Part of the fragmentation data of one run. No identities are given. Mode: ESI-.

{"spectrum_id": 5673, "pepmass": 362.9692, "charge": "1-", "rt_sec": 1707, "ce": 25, "peak_list": [[168.989, 100], [318.980, 86], [202.079, 58], [118.992, 33], [319.983, 8], [202.096, 8], [202.101, 6], [169.993, 4], [202.888, 3], [202.108, 3], [202.114, 3]]}

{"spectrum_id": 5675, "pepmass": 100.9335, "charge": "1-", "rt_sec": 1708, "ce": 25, "peak_list": [[100.933, 100], [83.931, 10], [86.959, 6], [95.085, 5], [91.022, 4]]}

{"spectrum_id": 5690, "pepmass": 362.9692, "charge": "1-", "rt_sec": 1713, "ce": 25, "peak_list": [[168.989, 100], [202.079, 83], [318.980, 72], [118.992, 30], [202.101, 10], [202.108, 6], [319.983, 4], [319.001, 2], [169.993, 2], [202.120, 2]]}

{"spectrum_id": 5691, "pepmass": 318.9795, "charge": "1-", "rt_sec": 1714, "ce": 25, "peak_list": [[168.989, 100], [318.980, 73], [118.992, 38], [202.079, 35], [202.101, 3], [202.107, 2]]}

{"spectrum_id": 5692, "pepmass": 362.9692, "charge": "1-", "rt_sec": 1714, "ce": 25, "peak_list": [[202.079, 100], [168.989, 89], [318.980, 63], [118.992, 38], [202.101, 12], [319.983, 5], [169.993, 4], [202.114, 3], [201.071, 2], [319.002, 2], [119.996, 2]]}

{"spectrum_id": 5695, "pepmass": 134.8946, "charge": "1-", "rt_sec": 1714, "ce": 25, "peak_list": [[134.894, 100], [69.888, 7], [99.926, 7], [95.044, 6], [113.873, 6]]}

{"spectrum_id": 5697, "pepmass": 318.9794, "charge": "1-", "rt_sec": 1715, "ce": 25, "peak_list": [[168.989, 100], [318.980, 53], [118.992, 35], [202.079, 24], [169.993, 5], [202.101, 3]]}

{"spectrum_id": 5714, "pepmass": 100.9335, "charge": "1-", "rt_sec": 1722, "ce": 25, "peak_list": [[100.933, 100], [83.931, 11], [58.041, 3], [85.019, 3]]}

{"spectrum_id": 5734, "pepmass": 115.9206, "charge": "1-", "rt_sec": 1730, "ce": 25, "peak_list": [[115.920, 100], [99.925, 64], [75.026, 3], [59.723, 2]]}

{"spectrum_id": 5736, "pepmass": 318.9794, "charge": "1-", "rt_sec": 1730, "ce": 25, "peak_list": [[168.989, 100], [318.980, 64], [118.992, 40], [202.079, 22], [202.101, 2]]}

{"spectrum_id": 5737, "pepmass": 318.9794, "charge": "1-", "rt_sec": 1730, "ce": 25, "peak_list": [[168.989, 100], [318.980, 69], [202.079, 64], [118.992, 43], [202.101, 7], [169.993, 6], [202.107, 3]]}

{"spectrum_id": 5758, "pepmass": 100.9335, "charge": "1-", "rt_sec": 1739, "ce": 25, "peak_list": [[100.933, 100], [83.931, 10], [56.989, 3]]}

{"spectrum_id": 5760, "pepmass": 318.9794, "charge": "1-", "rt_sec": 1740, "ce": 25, "peak_list": [[168.989, 100], [318.980, 53], [118.992, 44], [202.079, 25], [202.101, 3], [169.993, 2]]}

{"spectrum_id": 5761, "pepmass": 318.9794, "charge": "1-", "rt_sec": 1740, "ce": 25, "peak_list": [[168.989, 100], [318.980, 52], [118.992, 33], [202.079, 30], [169.993, 5], [202.101, 3]]}

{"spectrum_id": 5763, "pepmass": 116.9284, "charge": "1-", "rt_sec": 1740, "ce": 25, "peak_list": [[116.928, 100], [99.925, 73], [73.029, 14], [100.926, 7], [99.009, 3], [100.941, 3], [82.106, 2]]}

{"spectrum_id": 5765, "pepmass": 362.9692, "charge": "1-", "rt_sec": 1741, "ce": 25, "peak_list": [[318.980, 100], [168.989, 97], [202.079, 69], [118.992, 25], [202.101, 9], [319.983, 6], [202.107, 4], [169.993, 2]]}

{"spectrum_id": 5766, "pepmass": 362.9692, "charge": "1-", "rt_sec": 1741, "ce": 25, "peak_list": [[318.980, 100], [168.989, 77], [202.079, 77], [118.992, 23], [319.983, 9], [202.101, 9], [202.107, 5], [169.993, 3], [318.958, 2]]}

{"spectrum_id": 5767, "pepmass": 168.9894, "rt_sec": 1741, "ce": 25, "peak_list": [[168.989, 100], [150.934, 18], [150.910, 14], [150.942, 14], [145.891, 11], [144.919, 11]]}

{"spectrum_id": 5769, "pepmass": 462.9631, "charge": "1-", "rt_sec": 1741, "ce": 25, "peak_list": [[202.079, 100], [202.101, 11], [202.044, 5], [202.107, 4]]}

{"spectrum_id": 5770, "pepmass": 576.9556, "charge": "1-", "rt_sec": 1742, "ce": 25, "peak_list": [[202.079, 100], [202.101, 10], [202.050, 7], [202.044, 5], [202.107, 5], [168.989, 3], [318.980, 3]]}

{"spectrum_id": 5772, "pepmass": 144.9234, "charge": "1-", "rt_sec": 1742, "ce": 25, "peak_list": [[100.933, 100], [115.921, 6], [59.851, 3], [129.286, 3], [90.116, 3], [86.438, 3], [88.845, 3]]}

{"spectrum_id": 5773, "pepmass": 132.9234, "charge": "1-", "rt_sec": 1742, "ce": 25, "peak_list": [[115.920, 100], [100.933, 42], [132.923, 11]]}

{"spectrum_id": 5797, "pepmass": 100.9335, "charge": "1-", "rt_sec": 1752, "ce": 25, "peak_list": [[100.933, 100], [83.931, 9], [53.035, 3]]}

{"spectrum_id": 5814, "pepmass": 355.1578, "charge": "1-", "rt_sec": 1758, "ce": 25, "peak_list": [[202.079, 100], [355.158, 78], [116.928, 46], [100.933, 12], [311.168, 10], [202.101, 9], [202.044, 7], [84.938, 6], [293.158, 5], [202.107, 5], [202.888, 4], [99.926, 3], [117.929, 3]]}

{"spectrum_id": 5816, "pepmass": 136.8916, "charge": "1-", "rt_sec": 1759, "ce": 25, "peak_list": [[136.892, 100], [99.926, 5], [77.580, 4], [71.698, 3], [85.662, 3], [111.609, 3]]}

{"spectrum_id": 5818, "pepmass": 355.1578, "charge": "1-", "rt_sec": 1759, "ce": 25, "peak_list": [[202.079, 100], [355.158, 69], [116.928, 55], [100.933, 14], [202.101, 11], [84.938, 10], [117.928, 8], [99.926, 7], [311.168, 6], [202.107, 5], [202.114, 4], [312.171, 3], [202.889, 3], [293.159, 3], [101.933, 2]]}

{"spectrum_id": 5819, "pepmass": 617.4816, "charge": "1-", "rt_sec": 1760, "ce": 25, "peak_list": [[202.079, 100], [601.453, 20], [531.375, 18], [363.185, 16], [202.101, 8], [202.050, 7], [602.456, 6], [202.887, 5], [202.107, 4], [617.483, 4], [202.114, 4], [532.378, 3], [364.188, 3], [201.071, 2]]}

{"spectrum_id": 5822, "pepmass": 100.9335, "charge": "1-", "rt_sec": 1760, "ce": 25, "peak_list": [[100.933, 100], [83.930, 20]]}

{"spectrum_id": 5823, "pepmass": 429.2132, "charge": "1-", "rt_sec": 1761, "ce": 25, "peak_list": [[202.079, 100], [202.101, 11], [202.107, 4], [201.070, 3], [150.939, 3], [202.114, 2], [202.889, 2]]}

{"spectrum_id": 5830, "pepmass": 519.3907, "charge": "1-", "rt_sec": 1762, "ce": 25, "peak_list": [[202.079, 100], [202.101, 10], [202.050, 9], [202.045, 4], [473.387, 3]]}

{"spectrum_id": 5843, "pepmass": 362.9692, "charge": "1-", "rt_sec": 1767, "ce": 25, "peak_list": [[318.980, 100], [168.989, 84], [202.079, 50], [118.992, 25], [202.101, 6], [319.983, 5], [169.993, 3], [202.107, 3]]}

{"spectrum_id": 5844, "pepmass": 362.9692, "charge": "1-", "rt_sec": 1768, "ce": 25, "peak_list": [[202.079, 100], [318.980, 94], [168.989, 71], [118.992, 25], [202.101, 9], [319.983, 9], [202.050, 5], [202.044, 5], [202.108, 5], [318.958, 3]]}

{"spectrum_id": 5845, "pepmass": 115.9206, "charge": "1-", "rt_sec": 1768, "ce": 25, "peak_list": [[99.925, 100], [115.920, 88], [73.029, 20], [100.926, 6], [98.038, 4], [101.080, 4], [106.849, 4]]}

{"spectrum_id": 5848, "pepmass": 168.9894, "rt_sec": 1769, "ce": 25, "peak_list": [[168.989, 100], [52.997, 13], [85.030, 13], [78.908, 11], [52.929, 11], [56.004, 11]]}

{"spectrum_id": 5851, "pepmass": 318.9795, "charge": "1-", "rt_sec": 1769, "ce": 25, "peak_list": [[168.989, 100], [318.980, 80], [118.992, 44], [202.079, 31], [202.101, 3]]}

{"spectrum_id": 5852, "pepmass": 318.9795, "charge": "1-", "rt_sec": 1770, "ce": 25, "peak_list": [[168.989, 100], [318.980, 54], [118.992, 35], [202.079, 24], [169.993, 6], [202.101, 3]]}

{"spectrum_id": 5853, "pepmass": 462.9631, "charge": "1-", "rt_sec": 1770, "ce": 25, "peak_list": [[202.079, 100], [202.101, 9], [202.107, 5], [202.887, 4], [202.038, 4], [202.113, 3]]}

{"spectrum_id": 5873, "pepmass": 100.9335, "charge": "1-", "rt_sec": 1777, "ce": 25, "peak_list": [[100.933, 100], [83.930, 8], [76.719, 3], [60.883, 2], [77.261, 2], [83.230, 2], [66.809, 2], [70.781, 2], [75.781, 2]]}

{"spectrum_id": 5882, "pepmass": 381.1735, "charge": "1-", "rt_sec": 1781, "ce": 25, "peak_list": [[202.079, 100], [381.174, 34], [116.928, 26], [202.101, 9], [100.933, 8], [202.044, 5], [99.925, 5], [84.938, 4], [202.108, 4], [202.887, 2], [202.119, 2], [337.185, 2]]}

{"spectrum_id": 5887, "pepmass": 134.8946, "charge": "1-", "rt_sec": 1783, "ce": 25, "peak_list": [[134.894, 100], [99.926, 9], [116.920, 6], [61.960, 4], [77.072, 4], [107.073, 3]]}

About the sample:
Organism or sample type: Homo sapiens
Acquired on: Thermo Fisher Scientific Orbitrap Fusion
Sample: clinical group: maternal vitamin D deficient (25-D <20 ng/mL); material: infant stool; extract: methanol; chromatography: Reversed phase; Phenomenex Luna C18 (100 mm x 1 mm, 3-micron, 100 angstrom Pore); vitamin d status: Low; sample source: Infant Stool MS Ionization
Title: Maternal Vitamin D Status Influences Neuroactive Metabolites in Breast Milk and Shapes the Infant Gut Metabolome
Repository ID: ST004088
